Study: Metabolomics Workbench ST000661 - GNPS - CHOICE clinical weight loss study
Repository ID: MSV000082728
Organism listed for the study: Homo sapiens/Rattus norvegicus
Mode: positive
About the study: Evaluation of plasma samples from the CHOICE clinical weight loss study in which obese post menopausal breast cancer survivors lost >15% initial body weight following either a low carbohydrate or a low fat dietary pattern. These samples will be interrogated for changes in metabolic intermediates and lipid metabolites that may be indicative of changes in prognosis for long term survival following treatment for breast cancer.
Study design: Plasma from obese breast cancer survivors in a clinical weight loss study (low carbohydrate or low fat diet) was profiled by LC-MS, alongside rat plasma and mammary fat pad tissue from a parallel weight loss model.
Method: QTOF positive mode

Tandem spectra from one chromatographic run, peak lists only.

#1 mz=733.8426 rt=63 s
172.9774: 0.07 | 174.9738: 0.06 |
282.9478: 0.03 | 284.9424: 0.06 |
286.9409: 0.07 | 394.9072: 0.11 |
396.9111: 0.08 | 716.8205: 1.00 |
733.8353: 0.20

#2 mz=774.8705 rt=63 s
59.0657: 0.28 | 172.9780: 0.02 |
752.7828: 0.03 | 774.8701: 1.00

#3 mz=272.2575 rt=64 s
56.0550: 0.02 | 57.0718: 0.01 |
58.0669: 0.01 | 69.0774: 0.01 |
100.0766: 0.29 | 240.2511: 0.01 |
254.2446: 0.13 | 272.2578: 1.00

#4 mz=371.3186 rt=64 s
59.0626: 0.11 | 116.9680: 0.53 |
129.0573: 0.10 | 134.9794: 0.08 |
159.0184: 0.08 | 175.0136: 0.08 |
195.0364: 1.00 | 259.1886: 0.04 |
268.2610: 0.07 | 268.9502: 0.12 |
310.9993: 0.15 | 315.1350: 0.22 |
329.0023: 0.26 | 353.0431: 0.15

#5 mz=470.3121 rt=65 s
104.1138: 0.06 | 124.9984: 0.04 |
184.0719: 0.07 | 185.0782: 0.11 |
186.0798: 0.13 | 389.3337: 0.21 |
417.3372: 0.09 | 435.3193: 0.05 |
435.3495: 0.14 | 452.2908: 0.16 |
470.3075: 1.00

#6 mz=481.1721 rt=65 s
55.0569: 0.05 | 83.0507: 0.06 |
113.0020: 0.07 | 116.9705: 0.19 |
175.0126: 0.04 | 181.0257: 0.04 |
195.0386: 0.33 | 283.1082: 0.10 |
369.0523: 0.24 | 425.1058: 0.98 |
481.1780: 1.00

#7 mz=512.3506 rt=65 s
129.0482: 0.05 | 184.0721: 0.22 |
363.2794: 0.02 | 391.2775: 0.18 |
409.2845: 0.03 | 468.3579: 0.62 |
512.3498: 1.00

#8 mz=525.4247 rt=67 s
59.0621: 0.22 | 195.0343: 0.09 |
331.2189: 0.11 | 355.2172: 0.19 |
465.2743: 0.13 | 489.3570: 0.05 |
507.2586: 0.14 | 525.4185: 1.00

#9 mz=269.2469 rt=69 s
69.0779: 0.07 | 100.9875: 0.27 |
128.0858: 0.20 | 135.1188: 0.31 |
137.1332: 0.84 | 139.0846: 0.48 |
142.0781: 0.11 | 151.1518: 0.33 |
153.0542: 0.45 | 209.1177: 0.65 |
211.0324: 0.13 | 233.1964: 0.41 |
251.1879: 0.43 | 251.2025: 1.00

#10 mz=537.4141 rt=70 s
139.1118: 0.06 | 259.0601: 0.13 |
455.3953: 0.06 | 466.3713: 0.23 |
477.2782: 0.09 | 478.1979: 0.12 |
479.2041: 0.24 | 483.3772: 0.06 |
501.3977: 1.00 | 502.4001: 0.71 |
502.4299: 0.06 | 519.4008: 0.65 |
519.4291: 0.56 | 537.4078: 0.73

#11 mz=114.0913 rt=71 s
55.0588: 0.05 | 68.0576: 0.07 |
77.0399: 0.02 | 79.0619: 0.04 |
96.0831: 0.15 | 96.0981: 0.06 |
97.0678: 0.04 | 114.0939: 1.00

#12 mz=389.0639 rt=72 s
116.9687: 0.35 | 134.9788: 0.06 |
195.0361: 1.00 | 371.0540: 0.19 |
389.0649: 0.06

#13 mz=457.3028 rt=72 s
59.0641: 0.55 | 59.0842: 0.07 |
101.1003: 0.06 | 156.1438: 0.11 |
395.9851: 0.11 | 396.9977: 0.06 |
397.2198: 0.06 | 457.3020: 1.00

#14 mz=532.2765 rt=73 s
104.1090: 0.03 | 125.0043: 0.02 |
184.0734: 0.36 | 417.1635: 0.10 |
431.2393: 0.02 | 473.1949: 0.10 |
473.2032: 0.03 | 473.2312: 0.11 |
476.2413: 0.17 | 515.3525: 0.14 |
532.2765: 1.00

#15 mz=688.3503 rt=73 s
104.1075: 0.03 | 184.0725: 0.11 |
476.3074: 0.06 | 494.3217: 1.00

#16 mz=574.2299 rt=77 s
83.0532: 0.02 | 135.0191: 0.03 |
176.0105: 0.16 | 184.0733: 0.03 |
204.0409: 0.10 | 222.0504: 0.02 |
274.0840: 0.04 | 304.0947: 0.02 |
322.0982: 0.05 | 323.1722: 0.02 |
353.1847: 0.03 | 368.0646: 0.25 |
368.1022: 0.01 | 574.2300: 1.00

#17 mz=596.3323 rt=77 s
124.9999: 0.02 | 184.0734: 0.54 |
353.1886: 0.02 | 402.1916: 0.02 |
550.1797: 0.10 | 596.3342: 1.00

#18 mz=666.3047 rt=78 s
104.1151: 0.13 | 262.0794: 0.02 |
367.1975: 0.05 | 503.1780: 0.06 |
547.2076: 0.06 | 606.2875: 0.63 |
666.3071: 1.00

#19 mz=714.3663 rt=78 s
184.0727: 0.10 | 502.3270: 0.06 |
520.3384: 1.00 | 714.3659: 0.15

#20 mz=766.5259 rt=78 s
133.0871: 0.02 | 177.1118: 0.02 |
184.0733: 0.11 | 291.2330: 0.03 |
544.3393: 0.02 | 572.3340: 0.41 |
706.3159: 0.02 | 749.4993: 0.09 |
766.5285: 1.00

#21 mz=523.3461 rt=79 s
87.1075: 0.01 | 104.1070: 0.03 |
105.1104: 0.01 | 127.0053: 0.01 |
128.0088: 0.01 | 183.0319: 0.01 |
184.0731: 0.15 | 185.0761: 0.07 |
186.0766: 0.11 | 187.0778: 0.01 |
340.2811: 0.02 | 446.2808: 0.02 |
505.3303: 0.08 | 523.3470: 1.00

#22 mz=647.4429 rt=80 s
104.1084: 0.16 | 195.0394: 0.02 |
443.1862: 0.01 | 499.1928: 0.01 |
520.3521: 0.01 | 542.3069: 0.02 |
550.3124: 0.05 | 586.2294: 0.01 |
629.1841: 0.02 | 647.4365: 1.00

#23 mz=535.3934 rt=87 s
162.9531: 0.04 | 219.1348: 0.01 |
337.2303: 0.02 | 339.2501: 0.29 |
341.1812: 0.04 | 400.7274: 0.05 |
475.1681: 0.06 | 475.2180: 0.01 |
476.2230: 0.13 | 476.2464: 0.04 |
479.2635: 0.02 | 517.3813: 0.03 |
517.3967: 0.04 | 535.3949: 1.00

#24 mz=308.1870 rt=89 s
240.2286: 0.09 | 252.1954: 0.04 |
267.1628: 1.00

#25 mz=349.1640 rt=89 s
205.8752: 0.03 | 267.1637: 1.00 |
285.1667: 0.04 | 285.1788: 0.06 |
308.1862: 0.14 | 349.1689: 0.14

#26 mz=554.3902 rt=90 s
184.0723: 0.41 | 478.3280: 0.06 |
496.3390: 1.00 | 554.3971: 0.12

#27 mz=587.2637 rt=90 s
116.9705: 0.05 | 195.0363: 0.27 |
217.0142: 0.03 | 393.0309: 0.18 |
542.2022: 0.86 | 542.2421: 0.05 |
587.2654: 1.00

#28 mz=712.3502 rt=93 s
459.2489: 0.23 | 518.3227: 1.00 |
712.3452: 0.11

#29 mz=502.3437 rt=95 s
86.0980: 0.02 | 104.1085: 0.06 |
125.0014: 0.06 | 131.0076: 0.02 |
161.0200: 0.03 | 166.0631: 0.03 |
184.0743: 0.23 | 313.2759: 0.10 |
359.2021: 0.02 | 399.2500: 0.06 |
443.2736: 0.49 | 478.3300: 0.02 |
485.3447: 0.09 | 502.3487: 1.00

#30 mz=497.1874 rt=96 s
86.0981: 0.04 | 104.1077: 0.23 |
105.1112: 0.03 | 125.0000: 0.08 |
166.0628: 0.03 | 184.0731: 1.00 |
185.0762: 0.26 | 258.1096: 0.04 |
313.2752: 0.07 | 314.2751: 0.03 |
478.3278: 0.25 | 479.3303: 0.38 |
479.3585: 0.03

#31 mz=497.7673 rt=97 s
86.0981: 0.07 | 104.1084: 0.25 |
105.1112: 0.07 | 125.0005: 0.10 |
184.0734: 1.00 | 185.0772: 0.31 |
314.2776: 0.05 | 479.3310: 0.39 |
495.7722: 0.04

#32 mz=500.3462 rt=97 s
87.1017: 0.02 | 105.1091: 0.07 |
105.1303: 0.01 | 106.1124: 0.03 |
166.0662: 0.02 | 184.0737: 0.10 |
185.0761: 0.15 | 186.0781: 0.13 |
482.3314: 0.07 | 500.3517: 1.00

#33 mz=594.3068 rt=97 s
104.1084: 0.06 | 162.9471: 0.03 |
184.0730: 0.03 | 236.9803: 0.01 |
282.0381: 0.01 | 295.1953: 0.01 |
415.1943: 0.01 | 419.1897: 0.04 |
431.1855: 0.05 | 449.1942: 0.01 |
475.2109: 0.05 | 478.2584: 0.10 |
534.2863: 0.11 | 594.3073: 1.00

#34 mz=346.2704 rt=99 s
113.1120: 0.08 | 133.1021: 0.14 |
147.1118: 0.10 | 159.1006: 0.10 |
170.0252: 0.21 | 214.0506: 0.12 |
258.0320: 0.45 | 286.2201: 0.20 |
302.0274: 0.69 | 302.0402: 0.75 |
346.2741: 1.00

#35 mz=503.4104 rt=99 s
104.1097: 0.10 | 223.1707: 0.04 |
313.1674: 0.04 | 314.2736: 0.05 |
347.2926: 0.03 | 399.2481: 0.07 |
400.2507: 0.10 | 443.2706: 0.07 |
443.3124: 0.04 | 443.3867: 0.04 |
444.2765: 0.55 | 467.3816: 0.12 |
485.3984: 0.17 | 503.4082: 1.00

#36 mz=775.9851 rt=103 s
104.1074: 0.09 | 184.0713: 0.06 |
205.1924: 0.01 | 478.3388: 0.03 |
485.2652: 0.06 | 522.3464: 0.10 |
541.3342: 0.09 | 541.8245: 0.03 |
544.3387: 0.15 | 545.3272: 0.01 |
775.9867: 1.00

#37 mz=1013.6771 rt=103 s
104.1081: 0.13 | 313.2760: 0.05 |
459.2500: 0.22 | 485.2606: 0.06 |
518.3201: 1.00 | 522.3527: 0.12 |
544.3359: 0.77 | 544.3646: 0.08 |
545.3375: 0.78 | 546.3358: 0.10 |
560.3148: 0.05 | 952.5281: 0.11

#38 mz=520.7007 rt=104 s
104.1101: 0.18 | 125.0020: 0.04 |
136.9327: 0.15 | 184.0747: 0.87 |
406.3076: 0.19 | 461.2430: 0.92 |
484.3726: 0.28 | 502.3170: 0.21 |
502.3392: 0.07 | 502.4099: 1.00

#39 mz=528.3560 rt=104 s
104.1076: 0.08 | 161.0167: 0.04 |
339.2884: 0.07 | 345.2974: 0.06 |
387.2843: 0.04 | 425.2620: 0.05 |
431.1886: 0.02 | 457.2010: 0.04 |
469.2875: 0.51 | 469.3292: 0.02 |
487.3109: 0.03 | 504.3567: 0.04 |
511.3917: 0.02 | 528.3607: 1.00

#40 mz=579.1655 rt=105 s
117.0111: 0.17 | 223.0489: 0.03 |
279.1155: 0.10 | 335.1702: 0.04 |
371.0465: 0.05 | 433.1563: 0.06 |
485.2469: 0.02 | 485.2683: 0.08 |
485.3075: 0.03 | 519.2611: 0.03 |
523.1013: 0.03 | 549.1552: 0.53 |
577.3400: 0.04 | 579.1703: 1.00

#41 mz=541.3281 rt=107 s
86.0975: 0.04 | 104.1080: 0.12 |
219.1720: 0.04 | 240.0993: 0.03 |
321.2086: 0.03 | 339.2901: 0.03 |
440.1660: 0.03 | 457.2025: 0.12 |
501.2318: 0.03 | 504.2690: 0.04 |
504.3513: 0.15 | 511.7939: 0.10 |
539.6243: 0.06 | 541.3295: 1.00

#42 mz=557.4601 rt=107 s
161.1275: 0.03 | 195.0392: 0.06 |
279.2307: 0.02 | 383.3167: 0.02 |
461.3673: 0.03 | 463.3613: 0.02 |
497.1944: 0.03 | 504.4029: 0.02 |
504.4282: 0.02 | 521.4380: 0.06 |
522.4254: 0.14 | 539.4441: 0.04 |
539.4686: 0.03 | 557.4568: 1.00

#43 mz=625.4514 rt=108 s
104.1077: 0.21 | 184.0726: 0.06 |
185.0808: 0.02 | 195.0415: 0.01 |
237.0864: 0.02 | 343.1924: 0.01 |
431.3050: 0.01 | 528.3251: 0.03 |
541.3263: 0.02 | 565.2849: 0.01 |
625.4554: 1.00

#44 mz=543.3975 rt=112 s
280.9925: 0.13 | 483.2791: 0.04 |
487.1643: 0.99 | 543.4001: 1.00

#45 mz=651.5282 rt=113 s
59.0633: 0.16 | 59.0764: 0.02 |
104.1085: 0.05 | 184.0732: 0.11 |
217.0183: 0.02 | 319.1925: 0.06 |
457.3235: 0.03 | 457.3355: 0.03 |
457.3435: 0.03 | 532.3320: 0.03 |
534.3431: 0.12 | 544.3615: 0.02 |
595.2460: 0.03 | 651.5336: 1.00

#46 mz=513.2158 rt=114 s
184.0739: 0.04 | 185.0773: 0.05 |
232.9830: 0.17 | 250.9825: 0.08 |
319.1980: 0.13 | 457.1513: 1.00 |
513.2177: 0.88

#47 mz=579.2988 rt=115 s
59.0639: 0.13 | 223.0482: 0.08 |
279.1199: 0.07 | 355.2476: 0.12 |
385.2173: 0.02 | 391.0113: 0.13 |
436.1703: 0.09 | 519.2204: 0.05 |
579.2963: 1.00

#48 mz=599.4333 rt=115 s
59.0634: 0.05 | 104.1091: 0.15 |
163.1102: 0.04 | 184.0715: 0.13 |
219.1724: 0.07 | 319.1935: 1.00 |
337.2082: 0.14 | 470.2263: 0.04 |
470.2355: 0.04 | 539.3385: 0.05 |
581.3764: 0.06 | 599.4323: 0.74

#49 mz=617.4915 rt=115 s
195.0312: 0.08 | 325.2310: 0.08 |
337.2016: 0.16 | 433.2909: 0.06 |
473.2712: 0.42 | 530.3380: 0.03 |
532.3345: 1.00 | 557.3514: 0.27 |
560.2162: 0.14 | 561.2283: 0.31 |
599.4183: 0.14 | 599.4553: 0.18 |
599.4844: 0.21 | 615.5047: 0.25

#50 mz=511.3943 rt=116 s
86.0984: 0.04 | 104.1086: 0.23 |
105.1117: 0.06 | 125.0003: 0.07 |
184.0735: 1.00 | 185.0766: 0.30 |
328.2932: 0.07 | 493.3473: 0.44 |
509.7367: 0.05

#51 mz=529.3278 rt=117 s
86.0993: 0.02 | 104.1087: 0.09 |
162.9471: 0.02 | 184.0744: 0.03 |
316.9494: 0.02 | 335.1248: 0.02 |
445.2046: 0.05 | 463.2197: 0.02 |
473.1276: 0.03 | 492.2748: 0.06 |
492.3437: 0.15 | 499.7917: 0.07 |
527.6607: 0.06 | 529.3290: 1.00

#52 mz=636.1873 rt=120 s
255.7979: 0.01 | 316.2723: 0.04 |
318.2732: 0.02 | 339.8763: 0.01 |
339.8948: 0.03 | 371.8783: 0.02 |
441.9829: 0.13 | 442.0049: 0.03 |
524.2252: 0.04 | 526.2222: 0.09 |
531.9132: 0.01 | 618.0041: 0.18 |
618.0290: 0.01 | 636.1845: 1.00

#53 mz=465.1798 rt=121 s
83.0507: 0.03 | 112.9994: 0.05 |
117.0091: 0.05 | 147.0222: 0.06 |
165.0318: 0.03 | 195.0423: 0.11 |
213.0526: 0.36 | 225.0616: 0.02 |
229.0008: 0.02 | 259.0143: 0.52 |
281.0482: 0.02 | 409.1146: 0.08 |
447.1696: 0.03 | 465.1804: 1.00

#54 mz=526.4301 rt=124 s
89.0660: 0.10 | 133.0819: 0.06 |
184.0737: 0.36 | 185.0774: 0.14 |
186.0748: 0.05 | 263.1357: 0.03 |
327.2043: 0.06 | 453.1151: 0.27 |
485.2975: 0.23 | 509.1725: 0.12 |
509.1971: 0.12 | 509.4119: 0.49 |
524.7731: 0.08 | 526.4269: 1.00

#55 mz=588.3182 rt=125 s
83.0882: 0.04 | 100.1139: 0.31 |
156.1738: 0.01 | 195.0439: 0.19 |
200.0455: 0.12 | 202.9767: 0.03 |
377.0889: 0.20 | 394.0736: 0.07 |
433.1576: 0.43 | 471.1022: 0.05 |
471.2798: 0.05 | 476.0583: 0.02 |
532.1320: 0.33 | 588.3162: 1.00

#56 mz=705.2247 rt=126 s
217.0178: 0.46 | 455.1360: 0.19 |
511.1962: 0.92 | 705.2283: 1.00

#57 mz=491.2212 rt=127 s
147.0233: 0.19 | 149.0259: 0.20 |
321.0295: 0.03 | 322.0369: 0.37 |
323.0403: 0.34 | 377.0928: 0.09 |
378.0966: 0.67 | 379.0990: 0.89 |
434.1504: 0.04 | 435.1559: 0.36 |
491.2190: 1.00

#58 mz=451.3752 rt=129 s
59.0648: 0.26 | 321.0286: 0.13 |
322.0302: 0.19 | 378.0897: 0.33 |
391.2961: 0.19 | 391.3108: 0.33 |
405.3769: 0.12 | 410.2538: 0.21 |
415.3501: 0.60 | 433.1681: 0.12 |
433.3564: 0.28 | 433.3814: 0.13 |
434.1584: 1.00 | 451.3728: 0.65

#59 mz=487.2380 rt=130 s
146.8734: 0.11 | 148.8879: 0.06 |
217.1008: 0.07 | 232.9819: 0.31 |
235.1082: 0.12 | 281.0738: 0.10 |
324.9054: 0.20 | 342.9109: 0.03 |
427.0105: 1.00 | 445.0192: 0.07 |
445.0490: 0.04 | 487.2348: 0.56

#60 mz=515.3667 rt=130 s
181.1873: 0.02 | 217.0195: 0.06 |
321.1689: 0.03 | 411.1721: 0.08 |
429.1794: 0.02 | 452.4193: 0.03 |
455.1689: 0.03 | 474.2386: 0.01 |
474.2892: 0.03 | 480.4100: 0.06 |
492.2495: 0.03 | 495.2397: 0.03 |
497.3593: 0.04 | 515.3667: 1.00

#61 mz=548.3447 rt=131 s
59.0637: 0.18 | 146.9832: 0.24 |
147.9874: 0.06 | 148.9850: 0.12 |
184.0737: 0.08 | 341.3008: 0.14 |
342.3026: 0.16 | 343.3103: 0.35 |
428.0197: 0.14 | 433.1625: 0.09 |
488.2878: 0.31 | 489.2832: 1.00 |
490.2249: 0.16 | 507.1961: 0.08

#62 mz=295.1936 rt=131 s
56.9768: 0.01 | 70.9844: 0.01 |
72.9619: 0.01 | 110.9806: 0.01 |
116.9684: 0.06 | 134.9781: 0.01 |
139.0471: 0.01 | 153.0473: 0.01 |
169.0507: 0.01 | 195.0355: 0.09 |
237.0817: 0.11 | 251.1301: 0.01 |
277.2179: 0.03 | 295.1942: 1.00

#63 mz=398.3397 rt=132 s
149.0252: 0.02 | 279.2171: 0.09 |
295.1906: 0.05 | 296.1973: 0.13 |
297.1988: 0.29 | 297.2258: 0.02 |
315.1563: 0.02 | 315.2073: 0.05 |
338.2276: 0.04 | 338.2515: 0.01 |
356.2162: 0.01 | 357.1881: 0.02 |
357.2471: 0.07 | 398.3386: 1.00

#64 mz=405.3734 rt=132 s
95.0857: 0.07 | 116.9693: 0.06 |
149.0248: 0.06 | 195.0345: 0.14 |
263.2788: 0.04 | 307.2754: 0.04 |
323.2213: 0.06 | 345.2061: 1.00 |
387.3078: 0.07 | 387.3287: 0.09 |
405.3721: 0.64

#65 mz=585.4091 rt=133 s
287.1561: 0.06 | 361.2296: 0.07 |
453.2445: 0.03 | 489.2196: 0.05 |
524.9674: 0.04 | 525.2906: 0.04 |
567.3925: 0.06 | 567.4135: 0.04 |
585.4090: 1.00

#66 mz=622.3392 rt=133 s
104.1070: 0.04 | 162.9472: 0.03 |
240.0938: 0.04 | 324.9103: 0.02 |
325.9095: 0.02 | 428.0167: 0.07 |
428.3517: 0.03 | 459.2156: 0.14 |
506.2916: 0.17 | 562.2097: 0.06 |
562.3145: 0.05 | 562.3425: 0.03 |
604.0342: 0.10 | 622.3375: 1.00

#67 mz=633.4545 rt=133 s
295.1956: 0.04 | 299.1474: 0.04 |
377.1813: 0.04 | 551.4333: 0.07 |
573.2777: 0.05 | 573.4158: 1.00 |
591.4380: 0.07 | 615.4717: 0.05

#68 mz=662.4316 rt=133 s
184.0732: 0.25 | 184.0952: 0.03 |
546.3769: 0.06 | 662.4410: 1.00

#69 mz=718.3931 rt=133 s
184.0746: 0.32 | 524.3685: 1.00 |
535.4000: 0.03 | 658.3941: 0.09 |
718.3849: 0.38

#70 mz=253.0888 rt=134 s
59.0641: 0.40 | 114.9530: 0.05 |
116.9684: 0.75 | 134.9802: 0.06 |
152.9883: 0.04 | 195.0361: 1.00 |
253.0885: 0.08

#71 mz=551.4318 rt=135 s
184.0717: 0.21 | 233.9836: 0.05 |
295.1958: 1.00 | 296.1931: 0.07 |
431.1052: 0.10 | 490.2193: 0.09 |
491.2110: 0.28 | 491.2286: 0.31 |
546.4328: 0.10

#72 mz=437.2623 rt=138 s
59.0635: 0.19 | 195.0372: 0.09 |
256.9633: 0.04 | 295.1937: 1.00 |
313.2078: 0.17 | 336.2349: 0.05 |
355.2160: 0.08 | 377.0620: 0.10 |
377.1113: 0.05 | 377.2003: 0.79 |
391.3591: 0.11 | 395.2007: 0.05 |
396.2803: 0.11 | 419.3478: 0.16

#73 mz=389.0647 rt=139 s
116.9689: 0.35 | 134.9794: 0.05 |
195.0358: 1.00 | 371.0535: 0.16 |
389.0644: 0.05

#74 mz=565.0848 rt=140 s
116.9673: 0.04 | 195.0353: 0.29 |
310.9949: 0.08 | 329.0077: 0.19 |
371.0537: 1.00 | 565.0817: 0.11

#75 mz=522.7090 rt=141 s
100.0758: 0.06 | 104.1115: 0.24 |
184.0728: 0.77 | 328.3210: 1.00 |
468.3820: 0.17 | 468.4400: 0.09 |
469.4068: 0.26 | 486.4015: 0.13

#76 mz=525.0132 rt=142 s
60.0821: 0.03 | 86.0985: 0.08 |
104.1082: 0.22 | 124.9999: 0.11 |
184.0735: 1.00 | 185.0772: 0.03 |
258.1098: 0.04 | 341.3032: 0.09 |
447.2928: 0.04 | 506.3596: 0.49 |
507.3624: 0.07 | 522.7266: 0.04

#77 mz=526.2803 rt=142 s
86.0982: 0.08 | 104.1091: 0.29 |
105.1133: 0.13 | 124.9992: 0.08 |
126.0026: 0.04 | 184.0731: 1.00 |
185.0787: 0.38 | 186.0788: 0.22 |
258.1130: 0.09 | 342.3040: 0.05 |
343.3144: 0.11 | 507.3585: 0.12 |
508.3673: 0.60 | 524.6932: 0.04

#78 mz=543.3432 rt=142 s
86.0976: 0.01 | 104.1087: 0.09 |
162.9485: 0.03 | 323.2267: 0.02 |
341.3049: 0.03 | 447.2157: 0.02 |
447.2856: 0.01 | 459.2216: 0.04 |
503.2408: 0.02 | 506.2868: 0.03 |
506.3598: 0.17 | 513.8054: 0.06 |
541.6228: 0.03 | 543.3430: 1.00

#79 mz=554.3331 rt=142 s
104.1110: 0.11 | 162.9476: 0.04 |
203.0095: 0.06 | 206.0537: 0.08 |
214.0346: 0.08 | 355.0722: 0.08 |
371.1161: 0.08 | 384.1874: 0.11 |
447.2304: 0.09 | 506.3465: 0.19 |
554.3362: 1.00

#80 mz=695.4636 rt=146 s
104.1084: 0.08 | 262.0824: 0.03 |
413.0317: 0.04 | 501.3545: 0.03 |
554.3325: 1.00 | 562.3203: 0.04 |
580.5341: 0.27 | 605.1921: 0.08 |
635.2878: 0.03 | 635.4450: 0.14 |
661.2131: 0.03 | 695.4620: 0.49

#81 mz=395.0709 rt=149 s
98.9406: 0.08 | 140.9873: 0.22 |
158.9973: 0.06 | 201.0440: 1.00 |
293.0009: 0.04 | 395.0760: 0.67

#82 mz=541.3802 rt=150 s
59.0619: 0.04 | 195.0353: 0.07 |
437.1956: 0.10 | 505.4247: 0.11 |
524.4235: 0.11 | 539.7402: 0.06 |
541.3836: 1.00

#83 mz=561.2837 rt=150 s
59.0643: 0.10 | 459.2315: 0.16 |
479.2295: 0.09 | 501.2599: 0.12 |
503.2357: 0.05 | 520.2452: 0.15 |
520.2717: 0.16 | 543.3840: 0.05 |
561.2853: 1.00

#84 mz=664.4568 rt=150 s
184.0736: 0.57 | 195.0373: 0.08 |
219.1745: 0.36 | 317.1403: 0.37 |
321.2192: 0.04 | 386.1331: 0.06 |
446.1572: 1.00 | 446.1899: 0.06 |
554.2511: 0.06 | 604.4711: 0.09 |
604.4872: 0.06 | 623.4907: 0.12 |
662.3365: 0.06 | 664.4510: 0.97

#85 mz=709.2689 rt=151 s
232.9819: 0.07 | 324.9071: 0.07 |
324.9232: 0.03 | 425.6559: 0.03 |
427.0114: 0.80 | 445.0209: 0.10 |
709.2620: 1.00

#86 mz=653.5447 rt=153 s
59.0653: 0.20 | 184.0723: 0.07 |
219.1643: 0.03 | 580.2166: 0.04 |
581.2439: 0.33 | 593.5009: 0.06 |
636.3002: 0.04 | 637.3030: 1.00 |
638.3122: 0.04 | 653.5463: 0.97

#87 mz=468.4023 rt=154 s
67.0592: 0.05 | 305.2504: 0.03 |
349.3045: 0.11 | 391.3539: 0.49 |
397.3408: 0.19 | 405.3766: 0.34 |
415.3539: 0.71 | 433.3651: 1.00 |
451.3865: 0.12

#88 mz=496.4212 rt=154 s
86.0968: 0.04 | 104.1082: 0.25 |
125.0022: 0.07 | 133.0847: 0.06 |
184.0727: 1.00 | 217.0155: 0.08 |
313.2734: 0.12 | 329.3070: 0.04 |
443.4111: 0.05 | 452.3625: 0.07 |
478.3227: 0.30 | 479.3922: 0.58 |
494.7935: 0.20 | 496.4189: 0.63

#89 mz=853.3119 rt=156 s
217.0173: 0.35 | 659.2825: 0.66 |
853.3108: 1.00

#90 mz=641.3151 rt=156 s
339.0279: 0.08 | 340.0285: 0.03 |
397.0938: 0.03 | 525.1805: 0.26 |
528.1953: 0.07 | 529.1888: 0.15 |
581.2050: 0.03 | 581.2399: 0.64 |
584.2579: 0.23 | 585.2527: 0.29 |
585.2974: 0.03 | 641.3170: 1.00

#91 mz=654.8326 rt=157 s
337.0233: 0.05 | 393.0847: 0.04 |
525.1771: 0.13 | 581.2411: 0.46 |
582.2465: 0.12 | 637.3029: 1.00 |
638.3066: 0.34
